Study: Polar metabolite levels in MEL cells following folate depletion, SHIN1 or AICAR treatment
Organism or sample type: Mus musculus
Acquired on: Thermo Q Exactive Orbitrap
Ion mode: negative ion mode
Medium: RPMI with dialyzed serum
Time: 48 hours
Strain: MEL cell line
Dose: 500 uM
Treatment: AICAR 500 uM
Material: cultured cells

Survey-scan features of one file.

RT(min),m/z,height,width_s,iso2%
2.24,607.115,1.7e5,7,-
2.24,225.003,1.6e5,10,-
2.24,348.057,1.5e5,7,-
2.24,111.045,1.5e5,7,-
2.24,362.073,1.5e5,9,-
2.24,233.030,1.3e5,7,-
2.24,173.118,1.1e5,16,-
2.24,301.056,1.0e5,9,-
2.24,353.062,9.3e4,14,-
2.24,313.119,9.3e4,6,-
2.24,198.004,9.3e4,10,-
2.26,219.051,1.1e6,6,-
2.26,254.697,9.2e5,7,-
2.26,159.030,8.9e5,14,-
2.26,405.084,7.8e5,7,-
2.26,453.105,7.2e5,7,-
2.26,244.046,6.6e5,7,-
2.26,262.578,6.5e5,7,-
2.26,211.036,6.2e5,9,-
2.26,199.024,5.4e5,17,-
2.26,333.046,5.1e5,10,-
2.26,483.116,4.5e5,9,-
2.26,181.062,3.7e5,11,-
2.26,289.119,3.1e5,6,-
2.26,209.093,3.0e5,7,-
2.26,242.067,2.6e5,7,-
2.26,319.067,2.5e5,7,-
2.26,151.051,2.5e5,14,-
2.26,344.035,2.4e5,7,-
2.26,279.080,2.3e5,4,-
2.26,183.102,2.3e5,6,-
2.26,295.057,2.1e5,7,-
2.26,141.019,2.1e5,11,-
2.26,421.079,2.0e5,9,-
2.26,237.040,2.0e5,6,-
2.26,404.086,2.0e5,9,-
2.26,224.056,1.8e5,11,-
2.26,155.035,1.7e5,10,-
2.26,439.099,1.6e5,6,-
2.26,227.067,1.6e5,13,-
2.26,154.087,1.6e5,10,-
2.26,414.067,1.5e5,30,-
2.26,378.241,1.5e5,7,-
2.26,243.051,1.5e5,14,-
2.26,452.109,1.5e5,9,-
2.26,127.076,1.5e5,6,-
2.26,307.067,1.4e5,22,-
2.26,330.083,1.4e5,10,-
2.26,271.045,1.3e5,13,-
2.26,192.030,1.2e5,7,-
2.26,482.119,1.2e5,40,-
2.26,180.030,1.2e5,11,-
2.26,386.073,1.2e5,16,-
2.26,514.672,1.2e5,10,-
2.26,245.066,1.1e5,4,-
2.26,285.072,1.1e5,13,-
2.26,398.072,1.1e5,6,-
2.26,312.072,1.1e5,11,-
2.26,213.077,1.0e5,9,-
2.26,239.067,9.7e4,10,-
2.26,178.051,9.2e4,9,-
2.26,100.040,9.1e4,23,-
2.26,243.123,8.9e4,9,-
2.26,301.068,8.8e4,19,-
2.26,213.040,8.4e4,23,-
2.26,187.097,8.2e4,11,-
2.26,340.067,8.0e4,11,-
2.26,309.072,7.9e4,6,-
2.26,318.083,7.5e4,26,-
2.26,201.077,7.4e4,27,-
2.26,377.073,7.4e4,17,-
2.26,360.093,7.3e4,9,-
2.26,222.040,7.3e4,22,-
2.28,226.035,6.0e5,17,-
2.28,223.036,6.0e5,13,-
2.28,272.077,5.8e5,9,-
2.28,183.030,5.6e5,9,-
2.28,129.055,3.7e5,22,-
2.28,298.057,3.6e5,16,-
2.28,241.144,3.5e5,9,-
2.28,274.056,2.7e5,23,-
2.28,142.014,2.2e5,26,-
2.28,152.035,2.2e5,24,-
2.28,263.077,1.9e5,9,-
2.28,265.046,1.8e5,6,-
2.28,157.087,1.8e5,17,-
2.28,376.088,1.7e5,9,-
2.28,501.664,1.5e5,7,-
2.28,293.077,1.3e5,10,-
2.28,409.099,1.2e5,6,-
2.28,163.051,1.2e5,10,-
2.28,297.073,1.2e5,11,-
2.28,381.123,1.1e5,6,-
2.28,374.073,9.7e4,20,-
2.28,355.078,9.5e4,12,-
2.28,313.067,8.5e4,7,-
2.31,234.061,9.0e5,23,-
2.31,128.011,2.0e5,12,-
2.31,320.062,1.8e5,19,-
2.31,202.108,1.6e5,22,-
2.31,151.999,1.6e5,12,-
2.33,360.057,4.9e5,19,-
2.33,329.051,4.3e5,14,-
2.33,87.045,1.9e5,13,-
2.33,94.993,8.4e4,108,-
2.36,303.035,8.2e5,16,-
2.36,85.999,1.5e5,6,-
2.36,154.051,1.4e5,36,-
2.36,281.077,9.3e4,22,-
2.36,207.012,8.8e4,13,-
2.38,447.095,3.3e5,6,-
2.38,124.040,1.8e5,44,-
2.38,363.078,7.7e4,19,-
2.40,271.009,8.9e4,10,-
2.43,241.035,7.7e5,16,-
2.43,215.019,4.0e5,33,-
2.43,108.009,1.4e5,12,-
2.43,185.045,1.4e5,20,-
2.43,329.062,1.3e5,22,-
2.43,263.040,1.1e5,26,-
2.43,331.078,9.2e4,32,-
2.45,130.998,6.1e5,12,-
2.45,212.056,5.5e5,23,-
2.45,185.009,5.2e5,16,-
2.45,169.014,3.0e5,27,-
2.45,326.051,3.0e5,22,-
2.45,257.030,2.4e5,23,-
2.45,217.035,2.3e5,24,-
2.45,185.056,1.4e5,20,-
2.45,203.002,1.3e5,7,-
2.45,130.051,1.2e5,75,-
2.45,153.019,9.1e4,67,-
2.45,166.062,8.4e4,13,-
2.48,300.083,5.5e5,17,-
2.48,121.040,3.2e5,16,-
2.48,268.057,9.6e4,23,-
2.48,199.007,8.4e4,13,-
2.48,122.024,7.4e4,20,-
2.50,139.051,9.7e5,14,-
2.50,451.089,8.8e4,34,-
2.50,226.108,8.7e4,17,-
2.50,152.022,8.1e4,12,-
2.52,293.051,6.0e5,29,-
2.52,170.009,1.6e5,22,-
2.52,232.924,1.3e5,10,-
2.52,484.119,9.7e4,33,-
2.52,179.046,7.7e4,53,-
2.55,273.061,3.3e5,24,-
2.55,317.051,3.0e5,19,-
2.55,176.071,2.4e5,22,-
2.55,135.056,1.9e5,14,-
2.55,146.046,1.5e5,16,-
2.55,390.067,1.1e5,26,-
2.55,199.036,8.6e4,20,-
2.55,125.024,8.3e4,40,-
2.57,151.040,8.7e5,10,-
2.57,149.001,8.0e5,11,-
2.57,302.051,4.0e5,32,-
2.57,196.061,2.0e5,22,-
2.57,261.025,1.9e5,32,-
2.57,136.016,1.8e5,10,-
2.57,166.038,1.6e5,13,-
2.60,113.024,2.9e5,17,-
2.60,123.020,2.5e5,16,-
2.60,244.082,1.3e5,22,-
2.60,179.011,8.4e4,7,-
2.60,301.020,7.3e4,16,-
2.62,171.012,8.4e5,13,-
2.62,143.035,6.6e5,14,-
2.62,454.317,1.2e5,29,-
2.62,381.067,8.9e4,26,-
2.62,131.071,7.2e4,30,-
2.64,232.046,9.6e5,17,-
2.64,187.024,8.1e5,23,-
2.64,213.004,5.4e5,11,-
2.64,155.082,4.2e5,14,-
2.64,74.991,2.2e5,10,-
2.64,92.021,1.8e5,10,-
2.64,227.031,1.7e5,16,-
2.64,211.024,1.3e5,29,-
2.64,195.041,1.2e5,33,-
2.64,356.062,1.1e5,30,-
2.64,173.045,1.0e5,16,-
2.64,259.009,8.5e4,9,-
2.64,109.029,8.2e4,19,-
2.64,167.035,8.1e4,11,-
2.67,247.045,5.3e5,14,-
2.67,74.025,1.8e5,30,-
2.67,138.019,1.8e5,13,-
2.67,267.062,1.7e5,32,-
2.67,198.077,1.1e5,14,-
2.67,282.025,9.0e4,20,-
2.67,373.089,7.3e4,54,-
2.67,112.988,7.1e4,14,-
2.69,258.061,7.2e5,26,-
2.69,219.014,4.9e5,21,-
2.69,453.088,1.5e5,13,-
2.69,184.061,1.4e5,29,-
2.69,110.012,8.5e4,10,-
2.69,283.022,8.3e4,10,-
